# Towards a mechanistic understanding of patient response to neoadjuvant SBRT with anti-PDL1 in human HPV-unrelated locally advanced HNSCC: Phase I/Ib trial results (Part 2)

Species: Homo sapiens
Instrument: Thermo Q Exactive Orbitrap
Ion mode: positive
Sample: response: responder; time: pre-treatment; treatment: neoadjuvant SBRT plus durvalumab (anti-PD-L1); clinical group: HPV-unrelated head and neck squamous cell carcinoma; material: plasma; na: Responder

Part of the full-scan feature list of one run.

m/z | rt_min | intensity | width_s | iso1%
147.076 | 0.66 | 2.0e7 | 2 | 4
90.055 | 0.66 | 1.7e7 | 1 | 3
130.050 | 0.66 | 1.2e7 | 2 | 5
96.922 | 0.66 | 1.0e7 | 2 | -
82.945 | 0.66 | 8.0e6 | 2 | -
191.040 | 0.66 | 7.3e6 | 2 | 5
169.058 | 0.66 | 6.9e6 | 2 | 5
256.820 | 0.66 | 5.2e6 | 1 | -
138.906 | 0.66 | 4.4e6 | 2 | -
98.919 | 0.66 | 3.1e6 | 2 | -
140.903 | 0.66 | 2.8e6 | 2 | -
272.794 | 0.66 | 2.8e6 | 1 | -
314.779 | 0.66 | 2.0e6 | 1 | -
207.014 | 0.66 | 1.8e6 | 2 | -
185.032 | 0.66 | 1.6e6 | 1 | -
274.791 | 0.66 | 1.5e6 | 1 | -
388.711 | 0.66 | 1.5e6 | 1 | -
330.753 | 0.66 | 1.5e6 | 1 | -
372.738 | 0.66 | 1.4e6 | 1 | -
312.782 | 0.66 | 1.2e6 | 1 | -
316.776 | 0.66 | 1.2e6 | 1 | -
150.112 | 0.66 | 1.2e6 | 1 | -
114.893 | 0.66 | 1.1e6 | 2 | -
248.999 | 0.66 | 1.1e6 | 2 | -
332.750 | 0.66 | 9.7e5 | 1 | -
106.050 | 0.66 | 7.8e5 | 1 | -
306.957 | 0.66 | 6.5e5 | 1 | -
290.765 | 0.66 | 5.1e5 | 1 | -
162.112 | 0.66 | 1.4e8 | 1 | 8
203.052 | 0.66 | 4.6e7 | 2 | 6
114.066 | 0.66 | 3.4e7 | 2 | 4
76.076 | 0.66 | 1.1e7 | 1 | -
219.026 | 0.66 | 7.0e6 | 2 | 5
383.115 | 0.66 | 4.4e6 | 1 | -
254.823 | 0.66 | 3.9e6 | 1 | -
196.865 | 0.66 | 3.3e6 | 1 | -
198.862 | 0.66 | 2.9e6 | 1 | -
261.011 | 0.66 | 2.6e6 | 2 | -
120.065 | 0.66 | 2.5e6 | 1 | -
318.969 | 0.66 | 2.4e6 | 1 | -
148.060 | 0.66 | 2.4e6 | 2 | -
258.817 | 0.66 | 2.3e6 | 1 | -
270.797 | 0.66 | 2.1e6 | 1 | -
136.048 | 0.66 | 2.0e6 | 1 | -
164.930 | 0.66 | 1.8e6 | 2 | -
244.079 | 0.66 | 1.6e6 | 2 | -
176.103 | 0.66 | 1.4e6 | 1 | -
320.966 | 0.66 | 1.4e6 | 1 | -
376.928 | 0.66 | 1.4e6 | 1 | -
212.839 | 0.66 | 1.3e6 | 1 | -
214.836 | 0.66 | 1.3e6 | 1 | -
378.925 | 0.66 | 1.2e6 | 1 | -
198.085 | 0.66 | 1.1e6 | 1 | -
164.029 | 0.66 | 1.1e6 | 1 | -
84.044 | 0.66 | 1.0e6 | 4 | -
200.859 | 0.66 | 8.9e5 | 1 | -
192.024 | 0.66 | 8.9e5 | 1 | -
151.048 | 0.66 | 8.4e5 | 2 | -
180.904 | 0.66 | 8.1e5 | 2 | -
288.768 | 0.66 | 8.1e5 | 1 | -
263.007 | 0.66 | 7.8e5 | 1 | -
154.880 | 0.66 | 7.7e5 | 1 | -
169.986 | 0.66 | 7.0e5 | 2 | -
286.771 | 0.66 | 6.3e5 | 1 | -
156.877 | 0.66 | 6.1e5 | 1 | -
118.086 | 0.67 | 9.2e7 | 3 | 5
129.066 | 0.67 | 8.8e6 | 2 | 4
193.155 | 0.67 | 4.3e6 | 1 | -
227.125 | 0.67 | 3.7e6 | 1 | -
80.049 | 0.67 | 3.5e6 | 3 | 5
82.065 | 0.67 | 1.2e6 | 3 | -
231.145 | 0.67 | 1.0e6 | 1 | -
198.097 | 0.67 | 8.6e5 | 1 | -
126.022 | 0.67 | 5.6e5 | 1 | -
323.011 | 0.67 | 5.6e5 | 1 | -
104.070 | 0.67 | 7.8e6 | 2 | 4
146.118 | 0.67 | 3.5e6 | 1 | 6
141.066 | 0.67 | 2.0e6 | 2 | 6
74.096 | 0.67 | 1.7e6 | 1 | -
365.105 | 0.67 | 1.4e6 | 2 | 18
417.002 | 0.67 | 1.3e6 | 1 | -
432.976 | 0.67 | 6.9e5 | 1 | -
539.106 | 0.67 | 5.7e5 | 1 | -
122.027 | 0.67 | 5.6e5 | 2 | -
116.070 | 0.68 | 7.5e7 | 2 | 5
337.061 | 0.68 | 1.5e7 | 2 | 11
359.043 | 0.68 | 4.3e6 | 2 | 12
353.035 | 0.68 | 4.3e6 | 2 | -
70.065 | 0.68 | 4.2e6 | 2 | -
375.017 | 0.68 | 2.0e6 | 2 | 12
651.134 | 0.68 | 2.0e6 | 2 | 25
205.118 | 0.68 | 1.6e6 | 2 | -
239.063 | 0.68 | 1.2e6 | 2 | -
667.108 | 0.68 | 1.0e6 | 2 | -
121.072 | 0.68 | 8.8e5 | 2 | -
102.066 | 0.68 | 8.0e5 | 2 | -
689.090 | 0.68 | 6.0e5 | 1 | -
293.097 | 0.68 | 2.8e8 | 2 | 11
315.079 | 0.68 | 1.5e8 | 2 | 11
331.053 | 0.68 | 1.8e7 | 2 | 10
144.102 | 0.68 | 1.1e7 | 2 | 7
160.133 | 0.68 | 5.6e6 | 2 | 8
629.152 | 0.68 | 4.6e6 | 2 | 22
160.060 | 0.68 | 4.0e6 | 2 | 6
217.082 | 0.68 | 3.8e6 | 2 | 7
249.108 | 0.68 | 3.7e6 | 2 | 12
200.128 | 0.68 | 3.1e6 | 2 | -
102.128 | 0.68 | 2.9e6 | 2 | -
645.126 | 0.68 | 1.1e6 | 2 | 23
607.170 | 0.68 | 1.0e6 | 2 | -
123.044 | 0.68 | 9.9e5 | 1 | -
102.055 | 0.68 | 9.8e5 | 2 | -
229.118 | 0.68 | 9.6e5 | 2 | -
138.091 | 0.68 | 6.3e5 | 1 | -
175.108 | 0.68 | 5.8e5 | 2 | -
505.089 | 0.68 | 5.5e5 | 1 | -
585.188 | 0.68 | 5.1e5 | 2 | -
132.102 | 0.69 | 9.6e7 | 1 | 6
204.123 | 0.69 | 5.3e7 | 1 | 9
86.096 | 0.69 | 2.2e7 | 1 | 5
166.086 | 0.69 | 1.8e7 | 2 | 8
72.081 | 0.69 | 1.7e7 | 1 | 4
182.081 | 0.69 | 1.4e7 | 1 | 9
169.036 | 0.69 | 1.2e7 | 1 | 5
120.081 | 0.69 | 8.7e6 | 2 | 9
144.982 | 0.69 | 7.6e6 | 1 | 4
229.154 | 0.69 | 5.5e6 | 1 | 12
186.112 | 0.69 | 4.1e6 | 2 | 12
136.076 | 0.69 | 3.9e6 | 1 | 7
215.016 | 0.69 | 3.5e6 | 2 | 7
130.086 | 0.69 | 3.5e6 | 2 | 7
150.058 | 0.69 | 3.2e6 | 1 | 9
314.123 | 0.69 | 3.0e6 | 1 | -
165.055 | 0.69 | 3.0e6 | 1 | 9
148.097 | 0.69 | 2.8e6 | 1 | -
168.102 | 0.69 | 2.4e6 | 1 | -
218.138 | 0.69 | 1.9e6 | 1 | -
158.117 | 0.69 | 1.5e6 | 2 | -
203.139 | 0.69 | 9.6e5 | 1 | -
133.032 | 0.69 | 9.4e5 | 1 | -
518.237 | 0.69 | 9.0e5 | 1 | 31
241.154 | 0.69 | 8.6e5 | 1 | -
163.054 | 0.69 | 7.9e5 | 2 | -
147.044 | 0.69 | 7.6e5 | 1 | -
153.066 | 0.69 | 7.1e5 | 1 | -
231.084 | 0.69 | 6.7e5 | 2 | -
232.154 | 0.69 | 6.6e5 | 1 | -
187.058 | 0.69 | 6.6e5 | 2 | -
188.128 | 0.69 | 6.3e5 | 1 | -
191.017 | 0.69 | 6.1e5 | 2 | -
290.159 | 0.69 | 5.7e5 | 1 | -
270.958 | 0.69 | 5.6e5 | 2 | -
276.144 | 0.69 | 5.6e5 | 1 | -
172.133 | 0.69 | 7.0e7 | 3 | 10
154.123 | 0.69 | 9.0e6 | 3 | 9
246.170 | 0.69 | 2.9e6 | 4 | 12
188.071 | 0.69 | 2.9e6 | 2 | 14
98.984 | 0.69 | 2.8e6 | 6 | -
205.097 | 0.69 | 2.7e6 | 2 | 11
236.998 | 0.69 | 1.1e6 | 2 | -
137.096 | 0.69 | 9.4e5 | 2 | -
457.020 | 0.69 | 6.4e5 | 2 | -
173.078 | 0.69 | 5.7e5 | 2 | -
185.115 | 0.69 | 5.5e5 | 2 | -
217.104 | 0.69 | 5.4e5 | 2 | -
435.038 | 0.69 | 5.3e5 | 3 | -
142.948 | 0.70 | 1.7e6 | 2 | -
367.991 | 0.70 | 1.4e6 | 8 | -
111.519 | 0.70 | 1.4e6 | 2 | -
170.096 | 0.70 | 1.0e6 | 72 | 13
194.115 | 0.70 | 8.9e5 | 2 | 9
258.110 | 0.70 | 8.3e5 | 4 | -
167.013 | 0.70 | 6.5e5 | 3 | -
212.143 | 0.70 | 6.2e5 | 9 | -
179.118 | 0.70 | 6.2e5 | 4 | -
184.985 | 0.70 | 5.8e5 | 2 | -
185.983 | 0.70 | 5.7e5 | 2 | -
140.986 | 0.70 | 5.1e5 | 2 | -
100.011 | 0.71 | 5.5e5 | 2 | -
389.973 | 0.71 | 8.0e5 | 3 | -
102.034 | 0.71 | 7.8e5 | 8 | -
371.997 | 0.71 | 7.5e5 | 9 | -
84.081 | 0.72 | 1.4e7 | 12 | 6
403.967 | 0.72 | 6.2e5 | 7 | -
177.102 | 0.74 | 9.1e5 | 2 | 11
207.149 | 0.75 | 1.1e6 | 5 | -
381.986 | 0.75 | 2.8e6 | 7 | -
383.982 | 0.75 | 8.7e5 | 7 | -
146.027 | 0.75 | 5.6e5 | 5 | -
607.170 | 0.77 | 7.1e5 | 6 | 26
585.188 | 0.77 | 6.6e5 | 6 | 28
247.092 | 0.78 | 1.1e6 | 13 | -
189.087 | 0.79 | 3.2e6 | 12 | 7
235.092 | 0.79 | 2.9e6 | 19 | -
187.071 | 0.79 | 5.2e5 | 16 | 8
74.060 | 0.79 | 5.8e6 | 9 | 3
370.999 | 0.79 | 5.6e5 | 7 | -
317.056 | 0.80 | 1.2e6 | 9 | -
342.015 | 0.80 | 6.4e5 | 15 | 19
131.533 | 0.80 | 5.5e5 | 5 | -
